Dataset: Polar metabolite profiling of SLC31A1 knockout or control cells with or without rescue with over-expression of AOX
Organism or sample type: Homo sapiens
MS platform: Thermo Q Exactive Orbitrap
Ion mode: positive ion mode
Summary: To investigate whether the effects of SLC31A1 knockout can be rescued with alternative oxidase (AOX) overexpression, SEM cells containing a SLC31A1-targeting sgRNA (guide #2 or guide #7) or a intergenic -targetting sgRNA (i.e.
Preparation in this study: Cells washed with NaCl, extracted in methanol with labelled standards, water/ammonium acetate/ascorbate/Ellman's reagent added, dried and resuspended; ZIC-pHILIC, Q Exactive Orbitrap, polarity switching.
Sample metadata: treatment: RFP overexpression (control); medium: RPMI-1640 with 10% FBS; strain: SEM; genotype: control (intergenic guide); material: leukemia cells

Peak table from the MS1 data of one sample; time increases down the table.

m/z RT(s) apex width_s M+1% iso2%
487.995 711 2.8e4 11 - -
156.138 711 2.8e4 26 - -
157.170 711 2.5e4 35 - -
828.086 713 2.2e5 20 - -
709.786 713 1.8e5 29 - -
297.056 713 1.8e5 15 18 -
993.702 713 1.1e5 28 - -
256.030 713 7.9e4 17 - -
299.039 713 7.5e4 32 - -
215.016 713 6.6e4 12 - -
455.023 713 6.5e4 14 - -
345.050 713 5.4e4 21 - -
175.181 713 3.8e4 69 - -
292.981 713 3.4e4 8 - -
274.041 713 3.1e4 8 - -
491.143 713 2.5e4 9 - -
457.096 713 2.5e4 35 - -
188.176 714 3.3e5 66 11 -
828.420 714 1.5e5 18 - -
827.918 714 1.2e5 17 132 -
315.067 714 8.5e4 15 - -
352.086 714 8.1e4 29 - -
621.439 714 7.9e4 23 - -
994.103 714 5.4e4 28 - -
243.965 714 5.3e4 26 - -
398.090 714 4.4e4 44 - -
410.101 714 4.1e4 43 - -
363.066 714 3.9e4 8 - -
240.142 714 3.5e4 112 - -
443.080 714 2.9e4 14 - -
577.100 714 2.7e4 9 - -
317.049 716 3.0e5 35 14 -
710.073 716 2.6e5 35 - -
993.501 716 1.0e5 40 - -
827.752 716 6.0e4 20 - -
152.092 716 4.5e4 28 - -
450.065 716 3.2e4 17 - -
304.023 716 3.2e4 8 - -
823.424 716 2.9e4 12 146 -
396.091 716 2.8e4 6 - -
993.902 717 9.5e4 29 - -
709.643 717 8.9e4 21 - -
602.155 717 6.2e4 81 - -
828.754 717 5.3e4 44 - -
194.085 717 5.3e4 131 - -
618.146 717 5.1e4 31 - -
423.076 717 5.1e4 60 - -
646.141 717 4.3e4 52 - -
607.111 717 3.8e4 40 - -
445.109 717 3.2e4 11 - -
284.991 717 3.0e4 34 - -
191.066 717 2.8e4 20 - -
329.048 717 2.5e4 24 - -
585.128 719 8.7e4 20 - -
500.124 719 3.9e4 92 - -
315.033 719 3.8e4 28 - -
567.116 719 3.7e4 97 - -
521.075 719 3.4e4 52 - -
373.015 719 3.0e4 23 - -
136.112 719 2.8e4 8 - -
464.101 719 2.7e4 15 - -
123.080 719 2.6e4 20 - -
207.124 719 2.6e4 6 - -
357.042 721 2.3e5 23 14 -
709.929 721 2.3e5 38 - -
710.216 721 1.7e5 28 - -
398.994 721 1.0e5 18 - -
606.083 721 9.1e4 12 - -
266.051 721 6.8e4 14 - -
710.502 721 5.8e4 49 - -
341.002 721 5.6e4 18 - -
368.080 721 3.7e4 58 - -
249.024 721 3.3e4 9 - -
536.006 721 3.1e4 14 - -
432.054 721 2.5e4 8 - -
493.080 722 8.6e4 35 - -
529.081 722 8.2e4 61 - -
621.314 722 4.0e4 44 - -
379.024 722 3.2e4 28 - -
411.075 722 2.8e4 18 - -
488.124 724 1.8e5 90 - -
292.988 724 3.0e4 11 - -
131.053 724 2.7e4 12 - -
231.097 725 1.4e5 6 - -
430.089 725 8.6e4 12 - -
320.060 725 8.1e4 38 - -
337.076 725 7.8e4 94 - -
269.029 725 7.2e4 26 - -
257.077 725 7.1e4 8 - -
303.082 725 5.6e4 8 - -
275.087 725 5.0e4 12 - -
293.098 725 3.7e4 15 - -
337.087 725 3.6e4 32 - -
398.072 725 3.3e4 32 - -
193.134 725 3.1e4 77 - -
546.131 725 3.0e4 23 - -
546.989 725 2.8e4 12 - -
333.086 725 2.7e4 40 - -
483.991 727 2.1e5 18 - -
710.359 727 1.1e5 31 - -
342.042 727 4.7e4 34 - -
473.090 727 3.6e4 49 - -
493.059 727 2.8e4 46 - -
993.101 727 2.7e4 15 - -
382.077 728 3.7e5 15 14 -
404.047 728 9.7e4 15 - -
427.025 728 9.6e4 17 - -
381.081 728 8.7e4 15 - -
458.113 728 7.7e4 112 - -
365.050 728 6.8e4 12 - -
383.060 728 6.6e4 21 - -
505.959 728 6.2e4 23 - -
347.040 728 5.0e4 12 - -
621.189 728 4.5e4 23 - -
501.028 728 3.8e4 14 - -
421.018 728 3.8e4 15 - -
489.127 728 3.2e4 17 - -
463.071 730 2.3e5 20 18 -
485.053 730 1.9e5 17 18 -
468.097 730 7.5e4 41 - -
387.033 730 4.9e4 21 - -
519.097 730 3.9e4 88 - -
491.103 730 3.6e4 103 - -
380.117 730 3.0e4 34 - -
404.080 730 2.8e4 20 - -
251.047 730 2.7e4 6 - -
512.104 730 2.5e4 17 - -
628.129 730 2.5e4 15 - -
306.093 731 3.6e5 11 11 -
578.135 731 6.8e4 21 - -
467.101 731 3.5e4 32 - -
440.083 731 2.6e4 12 - -
536.125 731 2.6e4 51 - -
351.055 731 2.5e4 8 - -
328.074 733 9.9e4 12 - -
508.129 733 4.8e4 21 - -
644.144 733 2.9e4 20 - -
559.127 733 2.4e4 8 - -
407.042 734 4.0e5 17 14 -
189.160 734 1.8e5 18 - -
560.123 734 8.5e4 14 - -
549.109 734 4.8e4 132 - -
367.049 734 4.7e4 18 - -
139.018 734 4.6e4 183 - -
571.110 734 2.8e4 12 - -
618.194 734 2.4e4 11 - -
423.016 736 6.8e4 14 - -
462.035 736 5.5e4 18 - -
321.044 736 4.4e4 51 - -
327.031 736 3.6e4 26 - -
393.065 736 2.9e4 52 - -
287.039 736 2.6e4 14 - -
429.023 736 2.5e4 18 - -
554.132 737 4.8e4 77 - -
386.108 737 3.8e4 37 - -
559.088 737 2.5e4 28 - -
147.076 739 2.1e5 8 - -
396.091 739 5.5e4 26 - -
450.086 739 5.2e4 31 - -
133.061 739 4.9e4 12 - -
531.098 739 4.7e4 110 - -
204.087 739 3.8e4 17 - -
402.043 739 3.6e4 25 - -
119.090 739 2.7e4 11 - -
202.107 739 2.6e4 14 - -
427.047 739 2.5e4 15 - -
249.108 740 3.9e5 8 - -
231.097 740 3.6e5 5 - -
321.092 740 2.6e5 8 - -
277.102 740 2.3e5 8 - -
278.086 740 2.1e5 6 11 -
185.092 740 1.7e5 8 - -
505.068 740 1.6e5 6 - -
397.086 740 1.5e5 26 - -
258.110 740 1.3e5 8 - -
232.081 740 1.3e5 11 - -
319.076 740 1.0e5 11 - -
250.092 740 9.9e4 8 - -
171.076 740 9.9e4 8 - -
405.008 740 8.9e4 6 - -
141.066 740 6.0e4 32 - -
433.059 740 5.8e4 41 - -
155.082 740 5.7e4 375 - -
186.077 740 4.9e4 11 - -
233.077 740 4.6e4 14 - -
143.082 740 4.6e4 28 - -
153.066 740 4.4e4 112 - -
113.071 740 3.6e4 89 - -
380.061 740 3.6e4 17 - -
133.069 740 3.0e4 146 - -
350.070 740 2.5e4 23 - -
601.123 742 7.4e4 26 - -
515.102 742 3.3e4 118 - -
541.103 742 3.0e4 11 - -
595.112 742 2.9e4 43 - -
635.103 742 2.8e4 11 - -
424.101 744 1.2e5 12 - -
732.179 744 3.8e4 26 - -
612.136 744 3.7e4 63 - -
623.102 744 3.1e4 18 - -
